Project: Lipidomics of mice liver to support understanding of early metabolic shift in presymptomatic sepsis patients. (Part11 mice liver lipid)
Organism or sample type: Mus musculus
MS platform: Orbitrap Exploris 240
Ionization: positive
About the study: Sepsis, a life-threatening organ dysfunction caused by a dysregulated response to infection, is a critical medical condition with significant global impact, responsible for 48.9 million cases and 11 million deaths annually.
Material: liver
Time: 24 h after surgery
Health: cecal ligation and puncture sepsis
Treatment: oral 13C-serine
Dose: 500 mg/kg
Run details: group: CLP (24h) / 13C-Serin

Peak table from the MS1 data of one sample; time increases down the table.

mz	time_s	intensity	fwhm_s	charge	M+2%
840.506	366	3.7e5	3	-	-
873.180	367	1.1e6	7	-	-
891.278	367	8.7e5	6	-	-
820.575	367	4.6e5	6	-	-
371.101	367	3.0e5	10	-	-
842.590	367	2.9e5	8	-	-
274.274	367	2.7e5	17	-	-
857.247	368	1.1e6	6	-	-
865.268	368	6.2e5	5	1	-
864.266	368	5.2e5	7	-	-
359.028	368	4.3e5	5	-	-
878.574	368	2.9e5	8	-	-
212.565	368	2.8e5	4	-	-
227.452	368	2.7e5	7	-	-
203.086	368	9.0e5	7	-	-
877.262	368	8.8e5	6	-	-
851.359	368	6.7e5	6	-	-
851.145	368	6.7e5	6	-	-
851.336	368	4.4e5	6	-	-
268.978	368	3.5e5	5	-	-
856.207	368	2.9e5	5	1	-
212.816	368	1.9e5	4	-	-
225.043	368	1.9e5	5	-	-
815.213	369	1.2e6	5	1	67
871.180	369	1.2e6	7	1	-
910.312	369	7.3e5	7	-	-
764.546	369	4.6e5	7	-	-
765.548	369	4.3e5	6	-	-
355.070	369	4.0e5	5	-	-
748.309	369	3.3e5	3	-	-
558.421	369	2.2e5	9	-	-
874.178	370	4.4e5	8	1	-
299.062	370	3.7e5	6	-	-
858.246	370	2.4e5	8	-	-
760.224	370	2.2e5	9	-	-
514.395	370	2.1e5	5	-	-
445.120	370	1.9e5	5	-	-
220.935	370	1.7e5	30	-	-
730.536	371	2.6e5	12	-	-
575.503	371	2.5e5	3	-	-
